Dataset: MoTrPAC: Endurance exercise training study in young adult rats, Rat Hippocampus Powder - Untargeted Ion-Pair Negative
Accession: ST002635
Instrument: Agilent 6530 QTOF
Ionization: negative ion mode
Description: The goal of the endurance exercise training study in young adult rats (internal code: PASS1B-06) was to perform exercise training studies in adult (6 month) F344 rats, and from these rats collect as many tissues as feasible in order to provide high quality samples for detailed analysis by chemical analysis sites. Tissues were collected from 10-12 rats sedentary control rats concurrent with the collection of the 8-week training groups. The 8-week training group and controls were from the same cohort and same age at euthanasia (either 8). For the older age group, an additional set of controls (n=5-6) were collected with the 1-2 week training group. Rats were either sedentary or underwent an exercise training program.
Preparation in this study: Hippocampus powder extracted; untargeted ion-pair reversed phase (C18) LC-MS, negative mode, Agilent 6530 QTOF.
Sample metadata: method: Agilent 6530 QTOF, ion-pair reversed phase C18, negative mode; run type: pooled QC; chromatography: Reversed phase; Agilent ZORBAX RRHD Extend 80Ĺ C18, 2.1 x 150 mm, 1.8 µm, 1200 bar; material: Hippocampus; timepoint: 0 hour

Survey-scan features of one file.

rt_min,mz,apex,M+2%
10.55,874.152,1.6e3,-
10.55,1035.046,1.3e3,-
10.55,692.198,1.2e3,-
10.55,877.263,1.1e3,-
10.55,959.133,1.0e3,-
10.56,509.140,2.3e3,-
10.56,515.090,1.6e3,-
10.56,799.239,1.6e3,-
10.56,883.213,1.3e3,-
10.56,654.004,1.3e3,-
10.56,738.981,1.2e3,-
10.56,591.143,1.2e3,-
10.56,506.027,1.1e3,-
10.56,938.150,9.6e2,-
10.58,512.117,1.6e3,-
10.58,594.117,1.3e3,-
10.58,600.067,1.3e3,-
10.58,760.964,8.9e2,-
10.60,610.113,1.1e3,-
10.63,707.969,1.9e3,-
10.63,685.987,1.6e3,-
10.63,792.947,1.3e3,-
10.63,708.017,1.1e3,-
10.64,622.992,3.8e3,-
10.64,708.123,3.1e3,-
10.64,793.098,1.7e3,-
10.64,877.925,1.5e3,-
10.64,645.011,1.1e3,-
10.66,665.156,1.5e3,-
10.66,771.119,1.2e3,-
10.66,790.125,1.1e3,-
10.66,521.985,1.0e3,-
10.68,533.172,9.8e2,-
10.68,847.140,9.3e2,-
10.69,1057.156,1.4e3,-
10.69,976.086,9.5e2,-
10.69,771.067,9.2e2,-
10.71,828.113,2.3e3,-
10.71,869.126,2.2e3,-
10.71,891.110,2.1e3,-
10.71,910.115,1.3e3,-
10.71,497.067,1.1e3,-
10.73,1035.173,2.8e3,14
10.74,621.037,1.9e3,-
10.76,1096.579,9.4e2,-
10.79,751.041,1.1e3,-
10.81,707.079,3.8e3,-
10.81,1028.147,3.6e3,-
10.81,302.052,2.9e3,-
10.81,1006.166,2.6e3,-
10.81,638.030,2.6e3,-
10.81,729.059,1.9e3,-
10.81,1072.113,1.2e3,-
10.83,1192.088,3.3e3,-
10.83,1050.128,1.6e3,26
10.83,667.124,1.3e3,-
10.83,419.990,1.3e3,-
10.83,191.021,1.0e3,-
10.83,918.313,9.0e2,-
10.84,342.045,1.7e3,-
10.84,755.076,1.6e3,-
10.84,432.126,1.5e3,-
10.84,1170.108,1.4e3,-
10.84,827.056,1.3e3,-
10.84,777.053,9.1e2,-
10.86,893.003,2.8e3,-
10.86,914.986,1.6e3,-
10.86,739.201,8.7e2,-
10.88,1034.966,3.7e3,-
10.88,1012.983,3.2e3,15
10.88,1056.944,2.6e3,-
10.88,549.952,1.4e3,-
10.88,603.955,1.3e3,-
10.88,587.978,1.2e3,-
10.88,744.085,1.2e3,-
10.89,612.947,1.9e3,-
10.89,1078.929,1.6e3,-
10.89,634.930,1.4e3,-
10.89,728.153,9.4e2,-
10.89,590.952,9.2e2,-
10.89,804.883,8.8e2,-
10.93,719.908,9.5e2,-
10.94,768.181,1.6e3,-
10.96,674.028,1.8e3,-
10.96,790.162,1.2e3,-
11.11,316.921,9.5e2,-
11.19,178.978,3.1e3,-
11.19,194.989,2.3e3,-
11.21,132.924,2.4e3,-
11.21,84.992,2.0e3,-
11.21,443.182,1.4e3,-
11.21,945.131,1.3e3,-
11.21,459.194,1.0e3,-
11.23,112.986,2.6e3,-
11.23,327.196,1.9e3,-
11.23,131.945,9.6e2,-
11.24,1146.069,3.1e3,23
11.26,115.921,1.4e3,-
11.26,130.993,1.3e3,-
11.26,377.191,1.3e3,-
11.26,1153.087,1.2e3,-
11.26,1131.106,8.8e2,-
11.28,1127.097,2.3e3,41
11.28,838.128,2.1e3,-
11.28,241.010,1.3e3,-
11.28,1093.660,1.1e3,-
11.28,1109.127,9.9e2,-
11.28,1149.078,9.8e2,-
11.28,535.086,9.6e2,-
11.28,259.002,9.1e2,-
11.28,1104.150,9.0e2,-
11.28,1168.051,8.8e2,-
11.29,1082.169,2.4e3,-
11.33,940.622,9.4e2,-
11.34,999.320,1.5e3,-
11.36,892.070,1.1e3,-
11.36,908.046,1.1e3,-
11.36,886.063,9.8e2,-
11.38,982.023,2.4e3,-
11.38,1015.003,8.7e2,-
11.39,930.027,1.2e3,-
11.39,1191.254,1.0e3,-
11.43,741.811,8.8e2,-
11.48,830.102,2.5e3,-
11.51,910.145,1.1e3,-
11.51,369.240,9.1e2,-
11.53,366.265,2.7e3,-
11.53,226.995,1.7e3,-
11.53,100.934,1.5e3,-
11.53,913.909,1.1e3,-
11.54,399.322,2.5e3,-
11.54,59.015,2.4e3,-
11.54,402.297,1.8e3,-
11.54,612.250,1.5e3,-
11.54,339.301,1.4e3,-
11.58,372.213,1.5e3,-
11.61,161.914,1.4e3,-
11.66,168.989,1.8e3,-
11.66,477.184,1.6e3,-
11.74,116.928,1.4e3,-
11.76,201.023,1.1e3,-
11.78,1166.702,9.5e2,-
11.81,259.000,1.4e3,-
11.81,808.599,9.3e2,-
11.83,316.921,1.8e3,-
11.86,357.313,1.4e3,-
11.89,741.809,1.8e3,-
11.91,339.302,2.9e3,-
11.91,485.333,1.1e3,-
11.93,244.986,2.2e3,-
11.94,1081.719,1.6e3,-
11.94,571.854,1.3e3,-
11.96,953.041,8.7e2,-
11.99,401.899,1.6e3,-
12.01,276.991,1.3e3,-
12.06,1166.696,1.4e3,-
12.09,656.831,1.7e3,-
12.09,730.620,9.1e2,-
12.11,836.147,9.5e2,-
12.13,432.272,2.4e3,-
12.13,1163.324,2.0e3,35
12.13,911.763,1.5e3,-
12.14,1141.342,2.7e3,42
12.14,826.787,1.8e3,-
12.14,996.741,1.6e3,-
12.18,667.624,8.7e2,-
12.19,551.035,1.4e3,-
12.19,469.030,1.3e3,-
12.21,472.004,1.2e3,-
12.21,593.019,1.0e3,-
12.21,119.036,9.3e2,-
12.22,387.027,1.5e3,-
12.24,59.015,3.0e3,-
12.24,669.009,8.9e2,-
12.26,465.988,1.6e3,-
12.26,389.240,1.3e3,-
12.27,545.018,1.9e3,-
12.27,627.017,1.5e3,-
12.27,589.979,1.5e3,-
12.27,430.330,1.4e3,-
12.27,539.000,1.3e3,-
12.29,587.003,1.7e3,-
12.29,217.003,1.1e3,-
12.29,580.988,1.1e3,-
12.29,629.995,1.0e3,-
12.29,262.976,1.0e3,-
12.31,463.013,2.0e3,-
12.31,621.002,1.5e3,-
12.31,112.986,1.3e3,-
12.31,456.995,1.1e3,-
12.31,583.962,1.1e3,-
12.31,665.966,1.0e3,-
12.31,374.995,9.8e2,-
12.31,671.985,8.9e2,-
12.32,381.009,1.1e3,-
12.32,422.998,8.7e2,-
12.34,587.007,1.3e3,-
12.34,662.994,1.3e3,-
12.34,547.991,1.1e3,-
12.34,744.994,9.5e2,-
